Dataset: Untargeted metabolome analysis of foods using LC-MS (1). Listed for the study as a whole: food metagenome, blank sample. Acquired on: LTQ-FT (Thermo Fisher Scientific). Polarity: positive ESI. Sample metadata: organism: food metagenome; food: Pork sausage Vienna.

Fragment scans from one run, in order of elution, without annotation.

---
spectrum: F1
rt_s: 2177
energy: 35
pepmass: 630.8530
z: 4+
ions:
  415.4211: 140
  544.3771: 523
  572.1190: 896
  577.9758: 320
  620.4080: 166
  653.2418: 660
  667.4014: 119
  673.3508: 217
  711.6334: 161
  717.7687: 433
  767.0240: 126
  790.4147: 378
  791.5121: 164
  815.8716: 999
  816.6585: 226
  855.5926: 137
  866.3792: 196
  1928.5988: 390

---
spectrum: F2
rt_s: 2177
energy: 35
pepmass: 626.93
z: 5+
ions:
  465.9191: 80
  479.9077: 212
  535.1285: 89
  539.4850: 516
  586.8423: 56
  616.3001: 61
  618.1772: 57
  652.8701: 56
  669.3638: 59
  670.0314: 61
  689.9429: 75
  708.8411: 41
  713.1028: 154
  719.0084: 999
  958.5828: 137
  978.7397: 38
  1859.5875: 617
  1955.1278: 47

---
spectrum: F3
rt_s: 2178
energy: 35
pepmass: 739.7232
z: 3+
ions:
  617.8000: 107
  641.3128: 82
  678.5701: 225
  679.7118: 292
  728.2672: 69
  806.2801: 67
  868.8528: 118
  869.8082: 91
  870.4524: 76
  925.8144: 79
  952.2556: 125
  960.8231: 999
  961.7563: 259
  1017.4670: 112
  1018.9125: 191
  1947.9203: 103
  1989.8087: 107
  1993.8035: 826

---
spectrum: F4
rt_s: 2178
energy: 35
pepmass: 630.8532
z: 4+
ions:
  415.4141: 121
  544.0860: 276
  544.7715: 290
  571.9361: 601
  572.7258: 163
  577.9658: 175
  620.0519: 141
  653.2075: 583
  673.1272: 148
  711.8584: 354
  717.4391: 235
  718.1838: 236
  767.2984: 245
  790.4453: 287
  815.8304: 999
  816.8001: 251
  855.4211: 114
  1962.7815: 245

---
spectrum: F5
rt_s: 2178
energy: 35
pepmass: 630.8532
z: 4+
ions:
  415.5446: 133
  544.1766: 292
  572.0362: 574
  578.0468: 253
  615.8218: 124
  653.1838: 514
  673.4031: 114
  711.7043: 253
  717.5731: 238
  718.2676: 320
  790.5101: 275
  815.8205: 836
  816.6369: 120
  855.5049: 129
  1954.8816: 193
  1968.5800: 489
  1983.4324: 999
  1991.3461: 382

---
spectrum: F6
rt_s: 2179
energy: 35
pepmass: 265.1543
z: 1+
ions:
  166.0719: 999
  219.0920: 75
  236.8428: 34
  247.1204: 63

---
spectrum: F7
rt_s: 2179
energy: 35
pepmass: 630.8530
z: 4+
ions:
  415.3619: 153
  544.2234: 470
  572.0443: 776
  577.9879: 231
  620.2740: 148
  653.2715: 850
  667.2485: 148
  673.3058: 307
  711.8010: 280
  717.7689: 536
  754.3641: 141
  767.0107: 146
  790.4883: 460
  815.7699: 999
  816.6429: 385
  866.3874: 201
  1850.7601: 981
  1991.9435: 271

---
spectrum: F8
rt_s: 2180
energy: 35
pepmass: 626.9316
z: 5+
ions:
  479.9868: 183
  535.0407: 93
  539.6171: 355
  608.1333: 51
  614.5827: 63
  652.8987: 84
  668.1899: 67
  669.5718: 59
  689.9063: 70
  708.8920: 61
  712.9037: 110
  719.1118: 879
  958.5664: 115
  1940.0231: 999
  1972.6481: 153
  1982.5779: 67
  1983.8715: 94
  1997.9208: 64

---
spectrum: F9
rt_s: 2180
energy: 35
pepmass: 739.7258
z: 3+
ions:
  678.6888: 101
  679.7900: 388
  784.8332: 140
  869.9221: 98
  870.6523: 134
  926.0682: 98
  951.8719: 132
  960.8315: 999
  961.7686: 261
  1018.7261: 181
  1019.5012: 192
  1870.0071: 798
  1949.1403: 211
  1955.5359: 156
  1968.3171: 104
  1969.0750: 98
  1979.3317: 275
  1984.4100: 266

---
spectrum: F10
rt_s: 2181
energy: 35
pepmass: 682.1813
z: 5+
ions:
  528.8406: 309
  630.8646: 354
  645.7018: 649
  650.6707: 570
  652.7512: 298
  656.4085: 531
  659.6116: 458
  665.6663: 379
  671.4267: 485
  672.1164: 626
  698.4453: 487
  741.5314: 300
  745.8629: 259
  748.8339: 397
  784.7689: 803
  817.9616: 999
  819.9862: 558
  1983.5555: 321

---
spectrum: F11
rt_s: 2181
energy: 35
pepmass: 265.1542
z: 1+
ions:
  166.0439: 999
  219.1337: 68
  247.1220: 67

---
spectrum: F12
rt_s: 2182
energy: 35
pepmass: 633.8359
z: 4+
ions:
  501.0342: 202
  511.9987: 853
  604.6152: 199
  618.6767: 223
  702.1348: 454
  718.9734: 180
  725.7496: 248
  758.2892: 188
  762.4446: 430
  764.0784: 171
  767.3532: 957
  768.1907: 286
  802.6907: 999
  806.2130: 591
  821.6096: 726
  841.3876: 225
  1000.5903: 201
  1001.5790: 176
